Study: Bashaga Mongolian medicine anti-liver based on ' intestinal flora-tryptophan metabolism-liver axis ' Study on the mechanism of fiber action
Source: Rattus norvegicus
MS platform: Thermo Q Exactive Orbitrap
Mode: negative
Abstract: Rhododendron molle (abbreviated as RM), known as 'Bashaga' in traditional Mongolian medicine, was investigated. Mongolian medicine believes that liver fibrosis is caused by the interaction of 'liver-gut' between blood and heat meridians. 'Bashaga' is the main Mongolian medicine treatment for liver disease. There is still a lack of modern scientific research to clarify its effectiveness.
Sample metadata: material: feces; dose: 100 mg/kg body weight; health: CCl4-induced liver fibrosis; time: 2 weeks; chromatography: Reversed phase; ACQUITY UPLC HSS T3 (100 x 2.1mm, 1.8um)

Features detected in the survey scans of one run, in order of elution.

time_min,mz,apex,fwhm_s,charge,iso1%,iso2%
8.30,363.2540,2.4e6,9,1,24,-
8.34,437.3117,1.3e6,9,1,22,-
8.34,122.8929,8.5e5,28,-,-,-
8.38,233.1542,1.6e6,9,1,14,-
8.38,245.8944,1.6e6,90,-,-,-
8.38,134.8934,1.3e6,24,-,-,-
8.38,199.8042,1.1e6,94,-,-,-
8.41,243.8989,4.3e6,85,-,-,-
8.41,524.3353,5.7e5,9,1,23,-
8.49,453.3008,5.5e5,7,1,31,-
8.52,313.2383,1.2e6,9,1,18,-
8.52,466.2934,1.2e6,9,1,25,5
8.56,297.2432,1.5e7,9,1,19,2
8.56,462.2988,2.3e6,11,1,25,3
8.56,485.3268,1.4e6,9,1,36,-
8.56,397.1681,7.9e5,9,1,26,12
8.56,422.1082,7.5e5,11,1,23,60
8.56,328.2491,5.7e5,9,-,-,-
8.67,407.3164,2.5e6,9,1,28,5
8.67,509.2881,2.5e6,26,1,29,5
8.70,363.2750,5.5e5,9,1,19,-
8.74,134.8934,1.5e6,26,-,-,-
8.74,475.3273,7.1e5,9,1,27,-
8.74,568.2174,5.5e5,11,1,33,64
8.74,604.1942,5.3e5,7,1,34,91
8.89,349.2747,5.7e5,9,-,-,-
8.92,377.2696,6.9e6,9,1,26,3
8.92,457.3323,2.3e6,9,1,28,-
8.92,407.3164,1.7e6,9,1,28,-
8.92,507.3170,1.0e6,11,1,28,6
8.92,375.2539,8.7e5,9,1,27,-
8.96,399.2532,6.0e5,11,1,27,-
9.00,537.3278,2.4e6,9,1,31,8
9.00,471.3477,8.2e5,11,1,33,-
9.00,361.2747,5.5e5,9,1,28,-
9.03,432.2786,6.0e5,9,-,-,-
9.03,328.0982,5.1e5,9,-,-,-
9.03,279.2327,5.0e5,13,1,18,-
9.11,467.2776,3.9e6,28,1,24,4
9.11,563.3433,1.9e6,9,1,33,7
9.11,128.0089,6.2e5,92,-,-,-
9.14,424.1240,9.3e5,9,-,-,-
9.14,477.3584,5.0e5,9,1,29,-
9.18,475.2155,7.5e5,7,-,-,-
9.18,421.2959,7.1e5,7,-,-,-
9.18,375.2903,6.9e5,7,-,-,-
9.18,521.2205,5.7e5,9,1,32,-
9.21,441.3008,1.0e6,9,1,27,-
9.25,269.2122,8.5e6,9,1,17,-
9.29,116.9272,6.6e6,87,-,-,-
9.29,250.1445,7.2e5,9,-,-,-
9.32,480.3092,5.1e6,9,1,25,-
9.36,299.2589,6.9e7,9,1,19,2
9.36,399.1838,5.8e6,9,1,23,7
9.36,367.2462,2.1e6,9,1,25,-
9.36,563.3431,1.8e6,11,1,33,9
9.36,418.1581,1.4e6,9,1,26,31
9.36,424.1238,1.3e6,11,1,20,55
9.36,382.1814,1.1e6,11,1,26,-
9.36,460.1005,1.1e6,9,1,20,77
9.36,484.1616,7.9e5,11,1,27,-
9.36,435.2335,5.2e5,9,1,23,-
9.39,471.3476,3.7e6,9,1,33,-
9.39,128.0089,7.0e5,17,-,-,-
9.39,451.3275,6.1e5,9,1,25,-
9.43,353.2120,3.4e6,9,1,28,-
9.43,136.8904,1.4e6,24,-,-,-
9.43,403.2850,7.8e5,15,1,26,-
9.47,568.2175,8.5e5,6,1,34,68
9.47,135.8936,5.8e5,28,1,6,-
9.47,604.1944,5.8e5,11,1,40,104
9.50,391.2853,3.4e6,9,1,27,4
9.50,243.8990,1.1e6,21,-,-,-
9.54,363.2904,2.1e6,11,1,24,-
9.57,521.3328,3.1e6,11,1,28,-
9.61,116.9200,5.5e5,11,-,-,-
9.65,375.2903,7.8e5,9,1,26,-
9.68,295.2276,1.1e6,11,1,20,-
9.68,397.1685,1.1e6,9,-,-,-
9.68,100.9322,7.7e5,50,-,-,-
9.68,297.2432,6.4e5,9,-,-,-
9.72,469.3320,3.4e6,9,1,32,5
9.72,568.3614,2.3e6,11,1,30,7
9.72,445.3321,9.6e5,11,1,30,-
9.75,477.3430,5.9e6,11,1,27,4
9.75,433.3320,9.4e5,19,1,31,-
9.79,271.2278,5.8e6,9,1,16,-
9.82,100.9322,9.4e5,9,-,-,-
9.86,464.3143,1.9e6,11,1,23,-
9.90,521.3329,2.7e6,9,1,27,-
9.90,112.9843,5.4e5,20,-,-,-
9.93,435.3477,2.3e6,9,1,28,5
10.00,389.3060,9.0e5,22,1,26,-
10.04,405.3007,6.6e6,9,1,28,4
10.04,403.2852,6.4e5,9,1,27,-
10.15,377.3058,1.3e6,9,1,24,-
10.15,265.1477,7.9e5,20,1,15,5
10.19,547.3486,3.4e6,11,1,30,7
10.19,439.2463,7.4e5,26,1,24,4
10.19,564.3384,7.2e5,9,1,28,-
10.26,100.9322,1.5e6,26,-,-,-
10.26,377.1424,1.0e6,9,1,23,-
10.29,271.2278,1.4e7,9,1,18,2
10.29,439.2850,1.2e6,9,1,30,-
10.29,339.2150,1.1e6,9,1,19,-
10.29,356.2054,6.0e5,9,1,16,-
10.29,114.9328,5.2e5,15,-,-,-
10.29,371.1529,5.1e5,9,1,16,-
10.33,285.2433,2.5e6,11,1,17,-
10.44,441.3007,6.6e6,9,1,30,-
10.44,327.1267,2.8e6,9,1,13,-
10.44,116.9197,1.5e6,43,-,-,-
10.44,297.1527,1.5e6,37,1,16,5
10.44,541.2259,6.6e5,6,-,-,-
10.44,509.2879,5.5e5,9,1,33,-
10.47,100.9322,1.8e6,13,-,-,-
10.47,165.0183,1.7e6,88,-,-,-
10.47,216.8531,7.2e5,49,-,-,-
10.54,465.3040,7.4e5,86,-,-,-
10.54,434.2732,6.1e5,9,1,24,-
10.58,116.9197,1.6e6,6,-,-,-
10.58,427.1577,9.9e5,11,1,31,-
10.62,297.2432,1.5e6,9,1,20,-
10.69,391.3216,7.9e6,9,1,26,4
10.69,491.2469,7.4e5,9,1,31,-
10.69,437.3268,5.7e5,9,1,25,-
10.72,353.1422,1.3e6,11,1,19,-
10.76,339.2325,1.3e8,9,1,26,3
10.76,163.1106,1.0e6,9,-,-,-
10.79,112.9843,6.1e5,36,-,-,-
10.79,285.2433,5.2e5,9,-,-,-
10.83,403.1578,2.8e6,9,1,28,-
10.94,341.1422,4.6e6,8,1,21,-
10.94,121.0281,8.9e5,19,-,-,-
10.94,426.1200,6.8e5,8,1,22,-
10.97,429.1734,1.3e6,6,1,32,-
10.97,455.3165,5.7e5,11,-,-,-
10.97,553.3198,5.3e5,15,1,38,-
11.01,116.9272,1.9e7,82,1,0,2
11.01,379.1579,1.5e7,11,1,26,3
11.01,165.0182,4.1e6,17,-,-,-
11.01,117.9273,2.2e6,79,-,-,-
11.01,464.1352,1.3e6,9,1,27,-
11.01,453.3947,1.2e6,30,1,31,6
11.01,114.9327,9.1e5,62,-,-,-
11.01,377.1635,7.8e5,9,1,20,-
11.01,117.9177,7.7e5,30,-,-,-
11.01,112.9843,6.4e5,22,-,-,-
11.01,129.9745,6.1e5,77,-,-,-
11.01,398.1317,5.2e5,6,-,-,-
11.04,549.3640,1.3e6,6,1,23,-
11.04,113.9249,1.1e6,73,-,-,-
11.04,517.2621,5.9e5,9,1,40,-
11.08,136.8904,2.6e6,21,-,-,-
11.08,431.3162,1.3e6,9,-,-,-
11.08,132.9222,1.1e6,45,-,-,-
11.08,135.8935,9.8e5,30,1,8,-
11.08,475.3426,8.1e5,11,1,30,-
11.40,417.3371,5.5e5,11,1,30,-
11.55,161.9125,1.1e6,35,-,-,-
11.55,312.8359,6.8e5,47,1,23,-
11.58,200.8580,1.9e6,34,-,-,-
11.62,144.9222,5.4e6,77,-,-,-
11.62,165.0182,3.7e6,9,-,-,-
11.62,445.3319,2.0e6,9,1,31,6
11.62,135.9697,1.1e6,17,-,-,-
11.62,234.8192,8.8e5,21,-,-,-
11.62,201.9053,8.5e5,105,-,-,-
11.62,299.2587,7.3e5,9,1,21,-
11.65,134.8934,1.5e7,28,-,-,-
11.65,136.8904,4.9e6,11,-,-,-
11.65,135.8935,1.7e6,26,1,6,30
11.65,132.9222,1.3e6,28,-,-,-
11.65,627.2077,1.0e6,6,1,51,-
11.65,511.3092,8.3e5,11,1,30,13
11.65,132.8989,7.3e5,17,-,-,-
11.69,249.9965,2.2e6,13,1,12,-
11.72,115.9194,3.5e7,77,1,0,3
11.72,144.9222,6.6e6,30,-,-,-
11.72,100.9322,5.1e6,77,-,-,-
11.72,116.9196,4.5e6,77,1,8,-
11.72,355.1578,4.3e6,9,1,22,-
11.72,113.9249,1.5e6,21,-,-,-
11.72,440.1353,1.0e6,6,-,-,-
11.72,145.9224,7.6e5,92,-,-,-
11.83,419.3526,2.5e6,9,1,27,-
11.90,381.1735,5.8e6,15,1,25,4
11.90,121.0281,1.5e6,15,-,-,-
11.90,466.1508,1.2e6,8,1,27,-
11.97,161.9124,4.3e6,23,-,-,-
12.01,165.0182,6.9e6,17,1,10,-
12.01,135.9697,3.2e6,34,-,-,-
12.01,121.0281,2.2e6,9,1,9,-
12.01,149.9933,1.9e6,23,-,-,-
12.01,132.9222,1.5e6,26,-,-,-
12.01,264.9443,1.2e6,17,1,8,-
12.01,101.9323,7.1e5,75,-,-,-
12.01,439.3788,5.7e5,15,1,23,-
12.08,105.9590,8.0e5,21,-,-,-
12.15,459.3477,1.1e6,6,1,32,-
12.26,121.0282,6.5e5,30,-,-,-
12.26,511.3092,5.6e5,15,1,34,-
12.51,149.9933,5.0e6,24,-,-,-
12.51,100.9322,1.5e6,7,-,-,-
12.58,532.9250,5.3e5,19,1,13,31
12.69,149.9933,5.8e6,21,-,-,-
12.69,135.9697,5.0e6,26,1,2,4
12.69,105.9590,2.0e6,19,-,-,-
12.69,297.2431,1.4e6,11,1,20,-
12.69,141.9225,7.7e5,17,-,-,-
12.72,161.9125,1.7e6,13,-,-,-
